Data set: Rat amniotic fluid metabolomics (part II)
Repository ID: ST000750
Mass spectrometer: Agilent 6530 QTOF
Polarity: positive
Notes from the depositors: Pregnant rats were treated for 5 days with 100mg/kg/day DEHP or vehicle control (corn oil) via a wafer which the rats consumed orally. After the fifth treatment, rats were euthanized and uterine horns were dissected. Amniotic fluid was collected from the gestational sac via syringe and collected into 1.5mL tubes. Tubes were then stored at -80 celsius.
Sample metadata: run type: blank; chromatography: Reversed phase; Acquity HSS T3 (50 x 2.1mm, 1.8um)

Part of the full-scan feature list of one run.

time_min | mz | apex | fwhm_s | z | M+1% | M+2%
26.02 | 601.521 | 3.3e4 | 6 | 1 | 44 | -
26.04 | 84.960 | 1.1e5 | 48 | - | - | -
26.09 | 799.895 | 5.3e4 | 7 | 1 | 53 | 15
26.11 | 821.653 | 1.1e5 | 5 | - | - | -
26.11 | 799.670 | 5.9e4 | 6 | 1 | 50 | 15
26.11 | 419.313 | 3.7e4 | 5 | - | - | -
26.12 | 821.885 | 1.0e5 | 6 | 1 | 53 | -
26.12 | 419.401 | 3.4e4 | 8 | 2 | 54 | -
26.17 | 185.002 | 5.6e4 | 20 | - | - | -
26.20 | 84.953 | 1.1e5 | 20 | - | - | -
26.22 | 168.995 | 3.7e4 | 20 | 1 | 18 | -
26.23 | 143.965 | 5.9e4 | 20 | - | - | -
26.25 | 920.005 | 4.7e4 | 18 | 1 | 63 | -
26.28 | 591.645 | 1.7e5 | 5 | 1 | 38 | 8
26.33 | 809.880 | 1.5e5 | 6 | 1 | 50 | 14
26.33 | 787.890 | 6.9e4 | 7 | 1 | 54 | 15
26.33 | 413.398 | 4.7e4 | 7 | 2 | 53 | -
26.46 | 813.686 | 2.1e5 | 7 | 1 | 51 | 14
26.46 | 426.320 | 1.1e5 | 7 | 2 | 52 | -
26.46 | 832.655 | 3.5e4 | 6 | 2 | 104 | -
26.49 | 835.668 | 2.6e5 | 8 | 1 | 52 | 14
26.57 | 617.514 | 9.1e5 | 6 | 1 | 41 | 9
26.57 | 577.521 | 3.8e4 | 6 | 1 | 40 | 9
26.61 | 184.986 | 5.3e4 | 140 | - | - | -
26.64 | 143.959 | 5.5e4 | 140 | - | - | -
26.68 | 846.635 | 2.8e4 | 6 | 1 | 54 | 20
26.73 | 835.667 | 1.9e5 | 7 | 1 | 52 | 14
26.73 | 426.319 | 5.5e4 | 8 | 2 | 55 | -
26.87 | 643.529 | 6.5e5 | 7 | 1 | 43 | 10
26.93 | 711.571 | 1.1e5 | 33 | 1 | 51 | 14
27.00 | 801.686 | 3.0e4 | 10 | 1 | 52 | 16
27.09 | 687.570 | 6.2e4 | 21 | 1 | 48 | -
27.19 | 168.983 | 3.7e4 | 140 | - | - | -
27.53 | 670.612 | 3.2e4 | 7 | 1 | 55 | 17
27.70 | 687.570 | 1.3e5 | 21 | 1 | 49 | 13
27.77 | 619.528 | 3.5e4 | 7 | 1 | 43 | 10
27.88 | 670.612 | 3.6e4 | 8 | 1 | 50 | 14
28.15 | 645.545 | 1.4e5 | 8 | 1 | 43 | 12
28.21 | 895.736 | 2.8e4 | 52 | 1 | 59 | -
28.40 | 879.742 | 5.5e4 | 74 | 1 | 58 | -
28.58 | 84.960 | 1.2e5 | 140 | - | - | -
